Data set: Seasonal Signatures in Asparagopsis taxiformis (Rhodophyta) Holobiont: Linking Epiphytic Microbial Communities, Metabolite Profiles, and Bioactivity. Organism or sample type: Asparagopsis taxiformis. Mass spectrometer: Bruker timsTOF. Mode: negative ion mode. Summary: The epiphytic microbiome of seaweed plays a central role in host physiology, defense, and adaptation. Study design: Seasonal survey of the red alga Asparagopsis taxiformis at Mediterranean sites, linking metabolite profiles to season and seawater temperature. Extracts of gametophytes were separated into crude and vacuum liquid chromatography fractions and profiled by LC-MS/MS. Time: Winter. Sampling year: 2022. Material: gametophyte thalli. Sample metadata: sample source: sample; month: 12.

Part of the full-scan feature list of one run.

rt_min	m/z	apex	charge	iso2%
6.22	320.7415	3.9e3	-	-
6.22	220.9103	3.8e3	-	-
6.22	368.7281	3.8e3	-	-
6.22	318.7428	3.8e3	-	-
6.22	672.6237	3.8e3	-	-
6.22	218.9119	3.8e3	-	-
6.22	648.6160	3.7e3	-	-
6.22	606.5931	3.6e3	-	-
6.22	648.5615	3.4e3	-	-
6.22	426.7491	3.1e3	-	-
6.22	117.9287	2.9e3	-	-
6.22	269.2122	2.6e3	-	-
6.22	765.4467	2.5e3	-	-
6.22	360.8397	2.2e3	-	-
6.22	355.2316	2.1e3	-	-
6.22	760.5157	2.1e3	-	-
6.22	763.4491	2.0e3	-	-
6.22	762.5115	1.5e3	-	-
6.25	420.6594	7.4e3	-	-
6.25	640.5605	7.1e3	-	-
6.25	628.5919	5.9e3	-	-
6.25	598.5819	5.7e3	-	-
6.25	760.4465	5.2e3	-	-
6.25	508.6882	3.0e3	-	-
6.25	630.7440	2.7e3	-	-
6.25	428.7462	1.9e3	-	-
6.25	614.5935	1.8e3	-	-
6.25	608.6658	1.8e3	-	-
6.25	656.6063	1.7e3	-	-
6.25	208.8291	1.6e3	-	-
6.29	179.1079	8.3e3	-	-
6.29	624.6564	5.2e3	-	-
6.29	504.6616	5.0e3	-	-
6.29	542.7307	4.4e3	-	-
6.29	632.7411	3.6e3	-	-
6.29	510.6870	3.0e3	-	-
6.29	422.6578	2.9e3	-	-
6.29	700.5153	2.5e3	-	-
6.29	498.6710	2.4e3	-	-
6.29	814.5812	1.9e3	-	-
6.29	100.9863	1.8e3	-	-
6.29	812.5837	1.6e3	-	-
6.29	764.5018	1.4e3	-	-
6.31	510.6591	5.3e3	-	-
6.31	622.6575	4.4e3	-	-
6.31	544.7290	2.9e3	-	-
6.31	620.6592	2.9e3	-	-
6.31	626.6535	2.6e3	-	-
6.31	576.7160	2.6e3	-	-
6.31	540.7326	2.6e3	-	-
6.31	566.6770	2.5e3	-	-
6.31	578.7119	2.4e3	-	-
6.31	350.8339	2.3e3	-	-
6.31	574.7181	2.0e3	-	-
6.31	640.6553	2.0e3	-	-
6.31	558.5825	1.4e3	-	-
6.31	348.8358	1.4e3	-	-
6.33	646.6508	5.9e3	-	-
6.33	642.6544	5.3e3	-	-
6.33	624.5569	4.6e3	-	-
6.33	570.6726	2.0e3	-	-
6.33	626.5556	1.8e3	-	-
6.33	532.6594	1.6e3	-	-
6.33	622.6035	1.4e3	-	-
6.33	530.6602	1.3e3	-	-
6.35	622.5589	7.3e3	-	-
6.35	620.5610	6.7e3	-	-
6.35	638.5976	5.0e3	-	-
6.35	223.0285	4.6e3	-	-
6.35	294.9041	3.8e3	-	-
6.35	546.7898	3.1e3	-	-
6.35	544.7915	3.0e3	-	-
6.35	706.6262	2.5e3	-	-
6.35	239.0597	2.4e3	-	-
6.35	458.7377	2.1e3	-	-
6.35	596.6689	1.8e3	-	-
6.35	594.6716	1.7e3	-	-
6.35	534.6626	1.7e3	-	-
6.35	734.5173	1.7e3	-	-
6.35	616.6438	1.5e3	-	-
6.35	614.6456	1.5e3	-	-
6.35	514.6803	1.4e3	-	-
6.35	468.6755	1.4e3	-	-
6.35	138.8751	1.2e3	-	-
6.37	780.4047	7.6e3	-	-
6.37	538.6639	4.2e3	-	-
6.37	782.4023	3.3e3	-	-
6.37	772.4133	3.2e3	-	-
6.37	704.6268	2.5e3	-	-
6.37	604.5299	1.8e3	-	-
6.37	172.9108	1.7e3	-	-
6.37	241.2176	1.6e3	-	-
6.37	710.5044	1.5e3	-	-
6.37	620.6054	1.4e3	-	-
6.39	540.6618	4.2e3	-	-
6.39	752.4108	3.2e3	-	-
6.39	683.5186	2.4e3	-	-
6.39	570.6901	1.5e3	-	-
6.39	468.7569	1.4e3	-	-
6.39	462.7341	1.4e3	-	-
6.41	496.6716	6.6e3	-	-
6.41	640.5957	5.6e3	-	-
6.41	592.6092	5.3e3	-	-
6.41	730.5089	3.4e3	-	-
6.41	542.6599	3.1e3	-	-
6.41	728.5104	3.0e3	-	-
6.41	672.5025	2.5e3	-	-
6.41	754.5238	2.5e3	-	-
6.41	688.5898	2.5e3	-	-
6.41	732.5062	2.4e3	-	-
6.41	690.5917	2.2e3	-	-
6.41	726.5209	2.0e3	-	-
6.41	490.6770	2.0e3	-	-
6.41	648.5853	1.8e3	-	-
6.41	560.6684	1.5e3	-	-
6.43	492.6752	7.1e3	-	-
6.43	594.6085	6.1e3	-	-
6.43	414.7473	5.2e3	-	-
6.43	412.7490	5.2e3	-	-
6.43	594.5657	4.5e3	-	-
6.43	596.6079	3.0e3	-	-
6.43	596.5629	2.6e3	-	-
6.43	416.7455	2.3e3	-	-
6.43	334.8387	1.7e3	-	-
6.43	752.5252	1.7e3	-	-
6.43	328.8807	1.6e3	-	-
6.43	724.5185	1.4e3	-	-
6.43	332.8398	1.4e3	-	-
6.43	544.6590	1.4e3	-	-
6.45	548.6651	6.1e3	-	-
6.45	718.4834	6.0e3	-	-
6.45	552.6640	5.8e3	-	-
6.45	720.4817	5.0e3	-	-
6.45	642.5932	3.8e3	-	-
6.45	716.4898	3.7e3	-	-
6.45	334.8966	3.6e3	-	-
6.45	460.7357	2.8e3	-	-
6.45	722.4823	2.5e3	-	-
6.45	546.6666	2.2e3	-	-
6.45	410.7513	2.1e3	-	-
6.47	758.4333	7.7e3	-	-
6.47	223.1341	4.0e3	-	-
6.47	580.6732	3.5e3	-	-
6.47	761.5081	3.3e3	1	-
6.47	578.6766	2.8e3	-	-
6.47	678.5107	2.6e3	-	-
6.47	644.5637	2.0e3	-	-
6.47	340.8323	1.8e3	-	-
6.47	562.6635	1.7e3	-	-
6.47	374.7524	1.6e3	-	-
6.47	598.6441	1.4e3	-	-
6.50	292.8146	8.6e3	-	-
6.50	277.1848	5.8e3	-	-
6.50	704.6493	5.5e3	-	-
6.50	844.3528	4.6e3	-	-
6.50	846.3510	4.5e3	-	-
6.50	842.3552	4.4e3	-	-
6.50	702.6511	3.8e3	-	-
6.50	810.4324	3.5e3	-	-
6.50	286.9701	3.2e3	-	-
6.50	812.4308	3.0e3	-	-
6.50	400.8681	2.2e3	-	-
6.50	814.4280	2.0e3	-	-
6.50	714.4907	1.8e3	-	-
6.50	848.3490	1.8e3	-	-
6.50	374.8907	1.8e3	-	-
6.50	514.6990	1.7e3	-	-
6.52	520.6540	8.7e3	-	-
6.52	702.4259	6.4e3	-	-
6.52	518.6556	6.0e3	-	-
6.52	680.5070	5.9e3	-	-
6.52	708.4204	5.7e3	-	-
6.52	618.5725	5.1e3	-	-
6.52	616.5751	4.9e3	-	-
6.52	656.6592	4.4e3	-	-
6.52	376.7319	4.1e3	-	-
6.52	706.6470	4.1e3	-	-
6.52	654.6619	4.0e3	-	-
6.52	568.5878	4.0e3	-	-
6.52	378.7295	4.0e3	-	-
6.52	582.6047	3.9e3	-	-
6.52	570.5870	3.2e3	-	-
6.52	620.5710	2.9e3	-	-
6.52	808.4349	2.6e3	-	-
6.52	506.6698	2.5e3	-	-
6.52	806.4373	2.4e3	-	-
6.52	840.3581	2.2e3	-	-
6.52	442.7433	1.9e3	-	-
6.52	504.6729	1.6e3	-	-
6.52	372.7544	1.5e3	-	-
6.52	457.9467	1.5e3	-	-
6.52	320.7406	1.3e3	-	-
6.54	658.6065	4.1e3	-	-
6.54	654.6119	3.2e3	-	-
6.54	416.8481	3.1e3	-	-
6.54	660.6051	2.8e3	-	-
6.54	652.6652	2.6e3	-	-
6.54	494.7578	1.7e3	-	-
6.54	103.0038	1.6e3	-	-
6.54	738.5655	1.6e3	-	-
